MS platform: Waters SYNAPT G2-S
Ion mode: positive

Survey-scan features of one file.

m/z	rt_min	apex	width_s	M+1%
454.853	4.08	2.9e2	11	-
432.857	4.08	2.7e2	7	-
440.868	4.08	2.6e2	7	-
148.019	4.08	2.5e2	14	-
295.907	4.08	2.5e2	9	-
356.868	4.08	1.9e2	8	-
241.949	4.10	5.0e2	5	-
276.921	4.10	4.8e2	22	-
432.877	4.10	4.5e2	15	-
416.864	4.10	4.5e2	27	-
208.992	4.10	3.9e2	7	-
353.849	4.10	3.2e2	14	-
538.861	4.10	3.2e2	27	-
243.944	4.10	3.0e2	16	-
360.859	4.10	2.6e2	15	-
237.936	4.10	2.6e2	16	-
410.893	4.10	2.5e2	6	-
114.013	4.10	2.4e2	12	-
336.937	4.10	2.3e2	8	-
214.923	4.10	2.1e2	7	-
304.917	4.12	5.1e2	9	-
378.901	4.12	4.3e2	10	-
393.877	4.12	4.3e2	92	-
279.909	4.12	4.1e2	22	-
342.909	4.12	3.8e2	30	-
346.901	4.12	3.6e2	11	-
220.935	4.12	3.4e2	22	-
212.919	4.12	3.3e2	47	-
517.839	4.12	3.2e2	15	-
206.006	4.12	3.0e2	57	-
266.916	4.12	2.7e2	6	-
139.987	4.12	2.6e2	35	-
335.168	4.12	2.4e2	15	-
371.903	4.14	4.0e2	18	-
177.008	4.14	3.9e2	44	-
317.934	4.14	3.8e2	13	-
219.428	4.14	3.3e2	15	-
328.923	4.14	3.3e2	10	-
228.938	4.14	3.2e2	18	-
388.846	4.14	2.6e2	10	-
182.989	4.14	2.0e2	16	-
430.937	4.14	1.9e2	9	-
301.921	4.15	3.8e2	23	-
400.904	4.15	3.8e2	8	-
112.967	4.15	3.6e2	26	-
228.934	4.15	3.4e2	18	-
267.060	4.15	3.0e2	10	-
200.974	4.15	2.9e2	26	-
199.181	4.15	2.3e2	8	-
353.903	4.15	1.8e2	8	-
398.909	4.17	5.7e2	10	-
330.929	4.17	4.0e2	26	-
378.890	4.17	3.9e2	5	-
354.899	4.17	3.7e2	6	-
258.925	4.17	3.6e2	15	-
272.930	4.17	2.9e2	16	-
474.836	4.17	2.2e2	6	-
562.794	4.17	1.9e2	7	-
235.938	4.19	3.9e2	14	-
180.992	4.19	3.9e2	12	-
268.962	4.19	3.8e2	6	-
404.871	4.19	3.6e2	37	-
345.933	4.19	3.4e2	11	-
394.873	4.19	3.2e2	16	-
235.980	4.19	2.8e2	10	-
344.939	4.19	2.7e2	38	-
431.827	4.19	2.5e2	11	-
138.976	4.19	2.2e2	12	-
104.017	4.19	2.1e2	9	-
271.985	4.19	2.0e2	13	-
384.883	4.19	1.9e2	6	-
329.885	4.20	4.1e2	47	-
499.831	4.20	3.9e2	12	-
356.884	4.20	3.9e2	7	-
248.936	4.20	3.2e2	6	-
522.823	4.20	2.5e2	6	-
312.888	4.20	2.5e2	6	-
136.985	4.20	2.0e2	12	-
172.978	4.22	3.5e2	12	-
369.880	4.22	2.7e2	7	-
280.097	4.22	2.5e2	18	-
296.944	4.22	2.0e2	12	-
198.000	4.22	1.9e2	9	-
372.886	4.24	4.9e2	12	-
311.880	4.24	4.3e2	9	-
318.924	4.24	3.3e2	9	-
195.970	4.24	3.0e2	19	-
360.864	4.24	2.4e2	21	-
316.897	4.24	2.2e2	15	-
302.926	4.24	2.2e2	7	-
168.966	4.26	4.4e2	28	-
516.845	4.26	3.0e2	9	-
346.938	4.26	2.5e2	10	-
208.969	4.26	2.5e2	7	-
554.796	4.26	2.5e2	11	-
454.901	4.26	2.0e2	7	-
112.955	4.26	1.8e2	8	-
228.923	4.27	3.9e2	8	-
414.841	4.27	3.7e2	6	-
456.872	4.27	3.3e2	15	-
295.907	4.27	3.2e2	9	-
214.919	4.27	3.1e2	5	-
213.956	4.27	2.9e2	7	-
294.918	4.27	2.8e2	7	-
105.004	4.27	2.3e2	16	-
389.847	4.27	1.8e2	7	-
424.849	4.29	4.0e2	17	-
354.889	4.29	3.3e2	14	-
246.947	4.29	3.0e2	11	-
406.842	4.29	2.9e2	8	-
179.064	4.29	2.6e2	18	-
410.859	4.29	2.5e2	8	-
484.817	4.29	2.4e2	11	-
320.927	4.29	2.2e2	9	-
421.832	4.29	1.9e2	7	-
243.438	4.31	2.9e2	20	-
142.965	4.31	2.6e2	23	-
310.921	4.32	5.4e2	46	-
575.814	4.32	5.1e2	8	-
328.877	4.32	4.9e2	10	-
211.938	4.32	3.1e2	35	-
434.849	4.32	3.1e2	20	-
387.897	4.32	2.9e2	20	-
214.926	4.32	2.8e2	14	-
361.904	4.32	2.7e2	6	-
515.843	4.34	6.0e2	19	-
247.944	4.34	4.8e2	14	-
130.992	4.34	4.6e2	8	-
454.846	4.34	3.8e2	19	-
308.903	4.34	3.0e2	8	-
416.900	4.34	2.9e2	8	-
391.916	4.34	2.6e2	9	-
291.923	4.34	2.4e2	9	-
282.980	4.34	2.3e2	10	-
107.995	4.34	2.0e2	8	-
517.841	4.34	2.0e2	10	-
252.945	4.36	5.5e2	13	-
416.852	4.36	4.0e2	16	-
301.925	4.36	3.9e2	9	-
376.871	4.36	2.7e2	6	-
348.934	4.36	2.6e2	33	-
148.019	4.36	2.3e2	14	-
286.931	4.36	2.2e2	12	-
502.826	4.36	2.0e2	11	-
350.882	4.38	4.3e2	24	-
283.895	4.38	3.6e2	12	-
380.899	4.38	3.4e2	38	-
198.942	4.38	2.8e2	15	-
339.893	4.38	2.8e2	13	-
258.925	4.38	2.7e2	8	-
398.898	4.38	2.4e2	12	-
492.842	4.38	2.4e2	10	-
365.886	4.38	2.1e2	10	-
374.869	4.38	2.0e2	11	-
345.929	4.39	5.6e2	122	-
236.168	4.39	3.8e2	19	-
366.875	4.39	3.5e2	23	-
194.118	4.39	3.2e2	61	-
212.932	4.39	2.9e2	20	-
474.834	4.39	2.6e2	16	-
301.920	4.42	5.2e2	5	-
372.896	4.42	4.6e2	21	-
470.853	4.42	2.4e2	6	-
568.830	4.42	2.0e2	8	-
378.900	4.44	5.8e2	35	-
577.808	4.44	4.2e2	19	-
240.942	4.44	2.5e2	10	-
412.866	4.44	2.3e2	8	-
454.897	4.44	2.1e2	6	-
390.942	4.44	1.9e2	11	-
430.883	4.46	5.2e2	31	-
208.992	4.46	4.3e2	19	-
271.911	4.46	4.1e2	33	-
406.838	4.46	3.9e2	26	-
158.961	4.46	3.9e2	7	-
322.920	4.46	3.4e2	9	-
346.901	4.46	3.1e2	13	-
368.885	4.46	2.4e2	9	-
215.993	4.47	3.7e2	23	-
324.948	4.47	3.2e2	13	-
131.930	4.47	3.0e2	8	-
336.936	4.47	2.8e2	19	-
245.936	4.47	2.1e2	24	-
112.006	4.47	1.8e2	8	-
296.920	4.49	4.2e2	16	-
538.858	4.49	3.8e2	7	-
353.905	4.49	2.4e2	20	-
190.983	4.49	2.3e2	4	-
171.992	4.49	2.3e2	5	-
226.991	4.49	2.1e2	10	-
350.890	4.51	3.3e2	12	-
266.884	4.51	3.0e2	22	-
117.935	4.51	2.0e2	12	-
210.979	4.51	2.0e2	10	-
366.892	4.51	1.9e2	5	-
384.934	4.52	5.3e2	38	-
294.903	4.52	4.5e2	10	-
301.927	4.52	4.4e2	9	-
428.899	4.52	3.7e2	20	-
414.843	4.52	3.1e2	11	-
172.978	4.52	3.0e2	13	-
353.850	4.52	2.9e2	27	-
294.913	4.54	4.9e2	7	-
272.931	4.54	4.0e2	19	-
416.847	4.54	3.3e2	6	-
112.956	4.54	3.2e2	10	-
401.916	4.54	3.2e2	42	-
379.193	4.54	2.8e2	5	-
256.941	4.54	2.7e2	13	-
454.851	4.54	2.5e2	5	-
378.908	4.54	2.5e2	8	-
153.481	4.54	2.5e2	4	-
163.000	4.54	2.3e2	10	-
572.786	4.54	2.1e2	10	-
432.879	4.54	2.0e2	8	-
374.884	4.54	1.9e2	8	-
423.222	4.54	1.8e2	13	-
198.957	4.56	5.7e2	9	-
167.479	4.56	4.6e2	15	-
356.943	4.56	4.5e2	21	-
316.899	4.56	3.7e2	17	-
220.936	4.56	3.4e2	23	-
354.894	4.56	3.3e2	6	-
250.927	4.56	2.6e2	31	-
304.919	4.56	2.6e2	5	-
407.952	4.56	2.5e2	6	-
612.759	4.56	2.5e2	15	-
124.956	4.56	2.2e2	17	-
361.903	4.56	2.0e2	8	-
420.870	4.58	5.0e2	8	-
264.930	4.58	4.1e2	7	-
178.959	4.58	3.8e2	14	-
492.845	4.58	2.7e2	24	-
440.866	4.58	2.5e2	22	-
346.925	4.58	2.3e2	10	-
273.167	4.58	1.8e2	9	-
256.920	4.59	4.9e2	8	-
424.852	4.59	3.6e2	16	-
296.911	4.59	3.2e2	7	-
416.905	4.59	3.1e2	8	-
229.142	4.59	2.5e2	22	-
176.486	4.59	2.5e2	13	-
104.017	4.59	2.3e2	11	-
366.899	4.59	1.9e2	8	-
257.927	4.59	1.6e2	6	-
247.943	4.61	5.8e2	22	-
367.886	4.61	5.2e2	10	-
308.906	4.61	3.9e2	9	-
213.956	4.61	3.7e2	37	-
452.848	4.61	3.2e2	14	-
249.416	4.61	3.0e2	26	-
243.945	4.61	3.0e2	10	-
514.820	4.61	2.9e2	11	-
266.920	4.61	2.9e2	14	-
492.821	4.61	2.8e2	10	-
363.861	4.61	2.7e2	5	-
292.900	4.61	2.5e2	20	-
281.983	4.61	2.4e2	16	-
372.883	4.61	2.4e2	15	-
333.910	4.61	2.4e2	7	-
442.855	4.61	1.7e2	11	-
234.942	4.63	5.9e2	8	-
346.933	4.63	5.8e2	5	-
372.896	4.63	4.7e2	5	-
279.907	4.63	3.5e2	21	-
268.908	4.63	3.4e2	8	-
211.941	4.63	3.1e2	8	-
406.916	4.63	3.1e2	9	-
456.876	4.63	3.0e2	28	-
494.815	4.63	2.9e2	33	-
525.839	4.63	2.8e2	22	-
454.896	4.63	2.6e2	10	-
255.453	4.63	2.4e2	4	-
411.930	4.63	2.3e2	10	-
302.927	4.63	2.2e2	9	-
171.993	4.63	2.2e2	13	-
562.797	4.63	1.8e2	10	-
237.935	4.64	5.1e2	32	-
454.845	4.64	4.1e2	7	-
355.926	4.64	3.9e2	38	-
360.913	4.64	3.3e2	10	-
385.887	4.64	3.2e2	11	-
329.887	4.64	2.9e2	8	-
364.889	4.64	2.6e2	9	-
182.982	4.64	2.5e2	7	-
353.857	4.64	2.2e2	7	-
251.960	4.66	3.9e2	19	-
138.976	4.66	3.9e2	15	-
294.921	4.66	3.6e2	10	-
295.058	4.66	3.5e2	32	-
394.884	4.66	3.4e2	6	-
235.939	4.66	3.3e2	12	-
538.858	4.66	3.2e2	15	-
301.933	4.66	3.0e2	5	-
431.827	4.66	2.8e2	25	-
362.904	4.66	2.5e2	9	-
636.779	4.66	2.4e2	9	-
340.880	4.66	2.1e2	11	-
205.909	4.68	5.0e2	31	-
394.877	4.68	4.8e2	20	-
167.977	4.68	3.7e2	15	-
432.837	4.68	3.1e2	8	-
213.933	4.68	2.3e2	7	-
365.870	4.68	2.2e2	11	-
131.930	4.68	2.1e2	8	-
228.934	4.70	4.5e2	11	-
512.828	4.70	4.1e2	20	-
374.867	4.70	3.4e2	14	-
372.885	4.70	3.4e2	11	-
474.817	4.70	2.8e2	13	-
416.858	4.70	2.7e2	9	-
240.960	4.71	4.7e2	7	-
422.880	4.71	4.7e2	7	-
430.870	4.71	4.5e2	11	-
350.883	4.71	4.1e2	10	-
420.888	4.71	3.8e2	21	-
240.927	4.71	3.6e2	22	-
402.868	4.71	3.6e2	11	-
255.935	4.71	3.3e2	17	-
366.890	4.71	3.0e2	8	-
214.922	4.71	2.8e2	11	-
222.001	4.71	2.5e2	18	-
252.944	4.73	5.5e2	19	-
228.924	4.73	3.5e2	10	-
576.814	4.73	3.4e2	14	-
388.913	4.73	3.3e2	9	-
148.949	4.73	2.9e2	15	-
510.857	4.73	2.7e2	31	-
243.437	4.73	2.5e2	9	-
136.985	4.73	2.3e2	11	-
195.970	4.73	2.1e2	19	-
158.962	4.76	3.6e2	14	-
190.933	4.76	2.4e2	9	-
314.914	4.76	2.0e2	7	-
181.978	4.78	3.7e2	9	-
406.902	4.78	3.0e2	15	-
120.966	4.78	2.9e2	10	-
189.914	4.78	2.5e2	22	-
118.981	4.78	2.3e2	9	-
367.882	4.79	5.9e2	85	-
236.167	4.79	3.8e2	12	-
316.908	4.79	3.8e2	8	-
498.839	4.79	3.5e2	8	-
272.886	4.79	3.4e2	44	-
315.895	4.79	2.9e2	10	-
266.884	4.79	2.9e2	29	-
612.769	4.79	2.7e2	10	-
318.893	4.79	2.4e2	5	-
290.907	4.79	2.2e2	10	-
175.935	4.79	2.2e2	14	-
168.969	4.81	3.9e2	17	-
208.914	4.81	3.5e2	65	-
126.972	4.81	2.9e2	64	-
410.893	4.81	2.9e2	9	-
318.917	4.81	2.5e2	12	-
158.970	4.81	2.3e2	10	-
554.794	4.81	2.1e2	9	-
544.784	4.81	2.0e2	12	-
452.861	4.81	1.7e2	9	-
364.885	4.83	4.6e2	31	-
212.921	4.83	3.9e2	23	-
255.934	4.83	3.8e2	9	-
484.815	4.83	3.7e2	84	-
219.428	4.83	3.5e2	21	-
248.936	4.83	3.3e2	9	-
217.941	4.83	3.0e2	57	-
464.844	4.84	3.4e2	19	-
455.856	4.84	3.4e2	39	-
394.870	4.84	2.5e2	7	-
388.846	4.84	2.4e2	8	-
344.859	4.84	2.4e2	14	-
250.911	4.86	5.0e2	37	-
388.911	4.86	4.5e2	37	-
346.902	4.86	3.8e2	10	-
280.914	4.86	3.8e2	12	-
330.930	4.86	3.4e2	27	-
286.911	4.86	3.1e2	7	-
400.906	4.88	5.9e2	8	-
515.844	4.88	5.2e2	38	-
405.897	4.88	4.7e2	13	-
356.882	4.88	3.7e2	23	-
514.876	4.88	3.6e2	5	-
512.809	4.88	3.0e2	20	-
269.910	4.88	2.8e2	16	-
280.097	4.88	2.4e2	16	-
378.866	4.88	2.2e2	4	-
198.942	4.88	2.1e2	14	-
281.985	4.88	2.1e2	10	-
430.872	4.90	4.5e2	9	-
197.469	4.90	4.4e2	59	-
284.924	4.90	4.1e2	29	-
234.910	4.90	4.1e2	13	-
366.893	4.90	3.8e2	12	-
516.841	4.90	3.6e2	28	-
214.915	4.90	3.2e2	20	-
612.758	4.90	3.1e2	9	-
329.888	4.90	3.1e2	12	-
672.732	4.90	3.0e2	21	-
194.118	4.90	3.0e2	20	-
382.884	4.90	3.0e2	18	-
